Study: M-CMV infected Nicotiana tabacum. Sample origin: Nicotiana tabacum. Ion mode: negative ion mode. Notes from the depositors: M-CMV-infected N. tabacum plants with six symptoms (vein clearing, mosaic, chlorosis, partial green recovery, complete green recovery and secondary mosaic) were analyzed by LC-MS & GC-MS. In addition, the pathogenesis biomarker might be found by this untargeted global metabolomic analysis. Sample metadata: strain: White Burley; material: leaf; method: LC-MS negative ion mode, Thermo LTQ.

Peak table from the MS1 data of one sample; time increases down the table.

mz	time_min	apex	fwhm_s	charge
685.3	4.64	5.6e2	5	-
677.1	4.64	5.3e2	8	-
718.5	4.64	5.2e2	3	-
354.1	4.65	5.1e2	5	-
211.1	4.66	2.3e3	3	-
537.2	4.66	9.8e2	11	-
489.2	4.66	9.5e2	3	1
247.1	4.66	8.3e2	5	-
324.4	4.66	7.3e2	3	-
174.2	4.67	2.8e3	2	-
323.3	4.67	1.7e3	4	-
641.4	4.67	1.1e3	2	-
747.3	4.67	8.1e2	2	-
748.5	4.67	6.7e2	2	-
286.5	4.67	6.7e2	4	-
561.0	4.67	6.5e2	4	-
546.5	4.67	5.2e2	7	-
228.9	4.68	3.1e3	33	-
367.2	4.68	2.2e3	4	-
254.4	4.68	1.5e3	6	-
693.5	4.68	8.1e2	3	1
539.3	4.68	6.8e2	7	-
392.3	4.68	6.0e2	6	-
690.7	4.68	5.3e2	4	-
722.0	4.68	5.1e2	5	-
555.3	4.69	3.6e3	2	-
698.9	4.69	3.5e3	2	1
217.1	4.69	3.2e3	2	1
563.4	4.69	9.5e2	6	-
335.4	4.69	9.2e2	3	-
554.6	4.69	8.1e2	8	-
369.2	4.69	8.0e2	17	-
577.3	4.69	6.3e2	5	-
477.1	4.69	5.2e2	6	-
530.7	4.69	5.1e2	2	-
251.0	4.69	2.1e3	12	-
357.0	4.69	1.7e3	4	-
378.6	4.69	9.1e2	3	-
672.6	4.69	7.3e2	3	-
665.3	4.69	7.1e2	8	-
493.1	4.69	5.7e2	10	-
338.6	4.69	5.3e2	2	-
485.1	4.69	5.3e2	4	-
416.1	4.69	5.1e2	7	-
209.1	4.70	3.3e3	2	1
127.0	4.70	3.1e3	131	-
453.3	4.70	2.0e3	2	1
272.9	4.70	1.3e3	12	-
370.5	4.70	1.3e3	19	-
337.3	4.70	9.5e2	3	-
321.2	4.70	8.3e2	7	-
459.6	4.70	5.9e2	3	-
601.2	4.70	5.8e2	6	-
432.4	4.70	5.5e2	8	-
375.2	4.71	2.7e3	2	1
565.4	4.71	1.2e3	3	1
427.3	4.71	9.1e2	6	-
478.7	4.71	6.0e2	5	-
573.3	4.71	5.7e2	13	-
645.3	4.72	8.5e2	7	-
526.1	4.72	7.3e2	3	-
684.5	4.72	6.8e2	4	-
745.4	4.72	6.0e2	6	-
187.1	4.73	4.4e3	3	-
417.2	4.73	1.8e3	4	1
86.2	4.73	1.0e3	7	-
671.1	4.73	9.6e2	3	-
591.3	4.73	8.1e2	10	1
491.3	4.73	6.3e2	3	-
471.2	4.73	6.0e2	8	-
713.8	4.73	5.9e2	4	-
516.5	4.73	5.8e2	7	-
629.7	4.73	5.4e2	6	-
500.5	4.73	5.4e2	7	-
547.4	4.73	3.5e3	2	1
549.3	4.73	1.4e3	2	-
212.1	4.73	1.0e3	17	-
357.4	4.73	9.0e2	14	-
683.0	4.73	8.2e2	2	-
643.4	4.73	7.2e2	8	-
597.5	4.73	6.4e2	5	-
533.1	4.73	5.0e2	7	-
270.3	4.74	2.7e3	2	-
737.3	4.74	8.9e2	3	1
472.5	4.74	8.1e2	7	-
278.5	4.74	8.0e2	16	-
605.6	4.74	7.7e2	4	-
607.2	4.74	7.6e2	3	-
559.1	4.74	7.5e2	5	-
757.0	4.74	6.1e2	3	-
753.3	4.74	5.9e2	17	-
935.5	4.74	5.5e2	7	-
595.1	4.74	5.3e2	2	-
586.3	4.75	2.9e3	1	-
569.3	4.75	2.0e3	3	-
328.4	4.75	1.8e3	5	-
568.5	4.75	1.7e3	2	-
330.6	4.75	1.5e3	3	-
567.4	4.75	1.4e3	3	-
356.2	4.75	1.1e3	3	-
602.5	4.75	9.8e2	3	-
480.3	4.75	8.3e2	5	-
603.4	4.75	8.3e2	5	-
400.3	4.75	8.2e2	4	-
610.4	4.75	8.2e2	4	-
222.2	4.75	7.1e2	18	-
657.5	4.75	6.5e2	4	-
505.0	4.75	6.3e2	3	-
522.5	4.75	6.2e2	12	-
725.4	4.75	5.8e2	4	-
589.8	4.75	5.5e2	2	-
564.3	4.75	5.3e2	14	-
428.4	4.75	5.1e2	4	-
568.8	4.76	4.6e3	4	-
570.1	4.76	1.2e3	4	-
393.1	4.76	1.1e3	8	-
473.3	4.76	8.4e2	4	-
336.3	4.76	7.2e2	4	-
599.4	4.76	6.9e2	9	-
460.5	4.76	6.6e2	6	-
557.3	4.76	5.8e2	10	-
305.1	4.77	4.7e3	2	1
609.0	4.77	2.0e3	2	-
326.6	4.77	1.5e3	4	-
389.1	4.77	7.9e2	12	-
363.2	4.77	7.3e2	9	-
627.2	4.77	6.9e2	3	-
663.5	4.77	6.7e2	6	-
320.5	4.77	5.6e2	12	-
705.3	4.77	5.5e2	5	-
390.1	4.77	5.3e2	17	-
120.2	4.77	1.6e3	7	-
531.4	4.77	5.7e2	14	-
628.4	4.77	5.4e2	4	-
608.1	4.77	5.2e2	5	-
315.2	4.78	2.4e3	3	-
376.5	4.78	1.4e3	2	-
585.3	4.78	1.3e3	4	-
418.7	4.78	6.4e2	5	-
411.1	4.78	5.3e2	4	-
356.9	4.79	1.7e3	7	-
437.1	4.79	7.5e2	8	-
634.5	4.79	7.2e2	9	-
710.4	4.79	6.9e2	4	-
108.1	4.79	6.6e2	13	-
596.8	4.79	6.0e2	4	-
423.2	4.80	1.9e3	3	-
632.3	4.80	7.3e2	3	-
392.6	4.80	7.3e2	10	-
404.2	4.80	5.2e2	6	-
561.4	4.81	1.0e3	5	1
366.4	4.81	7.9e2	6	-
340.7	4.81	7.5e2	7	-
525.3	4.81	6.4e2	7	-
729.0	4.81	5.6e2	5	-
526.5	4.81	5.5e2	6	-
817.2	4.81	5.2e2	4	-
791.3	4.82	8.0e2	6	-
741.1	4.82	6.2e2	5	-
538.4	4.82	5.1e2	5	-
575.3	4.82	3.3e3	2	1
396.1	4.82	2.7e3	2	-
551.2	4.82	1.3e3	3	-
442.4	4.82	1.0e3	4	-
552.4	4.82	8.6e2	3	-
681.2	4.82	7.7e2	12	1
539.2	4.82	6.8e2	3	-
696.6	4.82	6.8e2	5	1
617.5	4.82	6.4e2	15	-
819.5	4.82	6.3e2	4	-
683.2	4.82	6.1e2	9	-
515.0	4.82	5.5e2	6	-
860.0	4.82	5.0e2	3	-
507.4	4.83	3.3e3	2	-
388.1	4.83	8.1e2	10	-
395.3	4.83	7.5e2	5	-
553.3	4.83	7.0e2	3	-
665.4	4.83	6.1e2	6	-
692.0	4.83	6.1e2	9	-
470.3	4.83	5.9e2	8	-
723.5	4.83	5.7e2	3	-
436.5	4.83	5.3e2	3	-
410.2	4.84	2.4e3	3	-
383.2	4.84	1.4e3	4	-
272.8	4.84	1.1e3	3	-
502.5	4.84	5.8e2	7	-
671.3	4.84	5.6e2	11	-
438.3	4.84	5.5e2	3	-
299.2	4.85	4.6e3	2	1
848.2	4.85	2.5e3	3	-
250.5	4.85	2.3e3	5	-
649.1	4.85	6.4e2	4	-
688.3	4.85	5.8e2	8	-
536.3	4.85	5.2e2	6	-
465.3	4.86	1.3e3	3	-
432.6	4.86	9.2e2	2	-
386.5	4.86	8.9e2	8	-
409.2	4.86	8.1e2	3	-
517.3	4.86	5.3e2	10	-
861.5	4.87	3.2e3	2	-
291.2	4.87	1.3e3	3	-
86.2	4.87	1.1e3	5	-
440.3	4.87	9.0e2	10	-
500.7	4.87	7.1e2	3	-
563.3	4.87	6.8e2	7	-
421.2	4.87	6.3e2	5	-
637.4	4.87	5.7e2	7	-
362.3	4.87	2.8e3	2	-
521.3	4.87	2.0e3	3	1
363.2	4.87	1.4e3	3	-
412.3	4.87	1.1e3	4	-
519.2	4.87	6.7e2	12	-
490.3	4.87	5.8e2	6	-
259.1	4.87	5.6e2	14	-
752.7	4.87	5.6e2	6	-
630.5	4.87	5.1e2	4	-
505.4	4.88	3.0e3	2	1
425.2	4.88	2.3e3	2	-
619.5	4.88	1.9e3	2	1
426.3	4.88	1.3e3	4	-
413.3	4.88	1.3e3	6	-
588.7	4.88	1.2e3	2	-
860.4	4.88	8.2e2	5	-
589.4	4.88	8.1e2	6	-
701.4	4.88	6.8e2	3	1
911.6	4.88	6.3e2	2	-
672.8	4.88	6.1e2	4	-
709.2	4.88	5.7e2	4	-
789.5	4.88	5.5e2	3	-
197.1	4.89	4.6e3	2	-
482.5	4.89	2.5e3	3	-
484.5	4.89	2.4e3	4	-
427.3	4.89	1.3e3	2	-
543.0	4.89	6.6e2	2	-
605.2	4.89	5.9e2	8	-
774.6	4.89	5.3e2	6	-
488.4	4.89	5.1e2	9	-
380.1	4.90	2.8e3	2	-
349.3	4.90	2.3e3	3	-
382.1	4.90	2.3e3	2	-
348.6	4.90	1.1e3	6	-
491.2	4.90	8.5e2	3	-
463.2	4.90	6.5e2	4	-
550.5	4.90	6.5e2	4	-
689.8	4.90	6.1e2	4	-
792.4	4.90	5.7e2	4	-
804.9	4.90	5.6e2	4	-
654.8	4.90	5.3e2	5	-
700.2	4.90	5.3e2	3	-
735.4	4.90	5.0e2	2	-
339.3	4.91	2.4e3	3	-
381.2	4.91	2.1e3	3	-
399.3	4.91	1.4e3	3	-
356.4	4.91	1.1e3	6	-
697.0	4.91	9.1e2	10	-
456.5	4.91	8.4e2	5	-
721.5	4.91	7.3e2	4	-
358.3	4.91	5.8e2	25	-
572.6	4.91	5.7e2	7	-
492.5	4.91	5.5e2	4	-
564.6	4.91	5.4e2	3	-
476.6	4.91	5.2e2	6	-
667.5	4.92	2.3e3	3	1
356.6	4.92	1.8e3	24	-
646.1	4.92	8.6e2	3	-
633.5	4.92	5.9e2	4	-
703.5	4.92	5.4e2	14	-
500.5	4.92	5.3e2	3	-
643.2	4.92	7.5e2	4	-
204.2	4.92	6.8e2	9	-
496.5	4.92	5.6e2	13	-
393.2	4.93	2.3e3	2	-
344.7	4.93	2.3e3	4	-
759.4	4.93	1.3e3	3	1
626.5	4.93	1.3e3	5	-
503.4	4.93	1.3e3	5	1
370.5	4.93	1.3e3	4	-
761.4	4.93	1.0e3	8	-
454.5	4.93	9.1e2	14	-
801.3	4.93	7.6e2	5	-
478.4	4.93	6.6e2	7	-
405.3	4.93	6.6e2	5	-
671.6	4.93	6.4e2	4	-
714.3	4.93	5.6e2	7	-
628.4	4.93	5.3e2	9	-
277.3	4.94	4.2e3	2	-
307.2	4.94	4.1e3	3	-
435.3	4.94	3.6e3	3	1
321.2	4.94	2.2e3	2	-
562.3	4.94	7.7e2	4	-
338.4	4.94	6.2e2	9	-
390.2	4.94	6.2e2	6	-
464.3	4.94	6.0e2	6	-
584.3	4.94	5.9e2	2	-
659.3	4.94	5.6e2	13	-
463.5	4.94	5.1e2	4	-
287.3	4.95	3.7e3	2	-
715.2	4.95	1.8e3	4	1
344.3	4.95	7.9e2	12	-
649.5	4.95	7.3e2	3	-
206.3	4.95	7.2e2	14	-
568.0	4.95	6.6e2	3	-
306.3	4.95	5.2e2	8	-
411.3	4.96	1.6e3	2	-
543.3	4.96	9.2e2	5	-
754.6	4.96	8.6e2	7	-
647.5	4.96	6.8e2	10	-
544.5	4.96	6.5e2	3	-
631.4	4.96	5.7e2	4	-
352.4	4.97	8.9e2	10	-
689.5	4.97	8.3e2	6	-
648.6	4.97	8.2e2	3	-
623.4	4.97	7.0e2	11	-
734.8	4.97	6.9e2	4	-
713.4	4.97	6.7e2	16	-
446.4	4.97	5.8e2	4	-
567.0	4.97	5.7e2	4	-
868.6	4.97	5.7e2	4	-
538.7	4.97	5.6e2	3	-
512.4	4.97	5.5e2	5	-
696.4	4.97	5.4e2	4	-
708.2	4.97	5.2e2	4	-
109.0	4.97	2.4e3	117	-
433.1	4.97	8.2e2	4	-
498.4	4.97	7.4e2	15	-
650.5	4.97	7.3e2	8	-
414.4	4.97	7.3e2	2	-
674.6	4.97	5.7e2	4	-
236.2	4.98	2.8e3	2	-
477.4	4.98	7.9e2	14	-
611.5	4.98	7.1e2	4	-
563.4	4.98	6.7e2	16	-
697.9	4.98	6.6e2	3	-
750.6	4.98	6.0e2	5	-
450.2	4.98	5.7e2	2	-
523.3	4.99	1.0e3	5	-
378.4	4.99	9.8e2	20	-
566.4	4.99	9.1e2	7	-
669.4	4.99	9.0e2	14	-
474.4	4.99	7.2e2	7	-
548.6	4.99	7.0e2	6	-
513.2	4.99	6.8e2	6	-
641.5	4.99	6.4e2	6	-
358.2	4.99	5.4e2	8	-
238.4	5.00	1.2e3	3	-
587.4	5.00	1.0e3	10	-
326.2	5.00	8.2e2	11	-
559.5	5.00	6.8e2	16	-
622.7	5.00	6.6e2	4	-
422.5	5.00	5.6e2	9	-
791.6	5.00	4.9e3	3	-
383.2	5.00	2.7e3	2	1
410.3	5.00	8.8e2	3	-
475.3	5.00	7.8e2	11	-
487.3	5.00	5.9e2	16	-
372.3	5.01	1.0e3	22	-
490.5	5.01	8.4e2	2	-
701.5	5.01	8.0e2	4	-
553.3	5.01	7.9e2	17	-
599.4	5.01	6.7e2	10	-
883.3	5.01	6.0e2	7	-
863.1	5.01	6.0e2	7	-
905.5	5.01	5.5e2	4	-
656.4	5.01	5.1e2	10	-
251.1	5.02	1.9e3	14	-
625.5	5.02	1.4e3	5	1
543.5	5.02	9.4e2	16	-
541.4	5.02	9.3e2	12	-
867.4	5.02	7.5e2	3	-
632.3	5.02	6.8e2	6	-
749.4	5.02	6.4e2	7	-
577.4	5.02	6.3e2	9	-
555.4	5.02	5.8e2	11	-
574.4	5.02	5.2e2	5	-
174.1	5.02	5.1e2	4	-
250.3	5.03	4.8e3	2	-
401.1	5.03	2.2e3	10	-
388.5	5.03	1.0e3	9	-
665.4	5.03	9.0e2	5	-
481.3	5.03	8.7e2	11	-
567.3	5.03	7.4e2	2	-
807.4	5.03	6.8e2	4	-
873.4	5.03	6.6e2	6	-
274.2	5.03	6.2e2	4	-
671.4	5.03	6.1e2	3	-
452.4	5.03	5.8e2	3	-
568.4	5.03	5.5e2	3	-
307.4	5.04	4.6e3	2	-
235.2	5.04	2.9e3	2	-
221.1	5.04	2.6e3	2	-
239.1	5.04	2.4e3	3	1
697.3	5.04	2.2e3	2	1
106.2	5.04	1.9e3	8	-
457.4	5.04	1.3e3	3	-
395.2	5.04	1.2e3	9	-
535.5	5.04	1.2e3	4	-
557.4	5.04	1.1e3	11	-
416.5	5.04	9.7e2	11	-
466.4	5.04	9.0e2	17	-
639.5	5.04	7.3e2	6	-
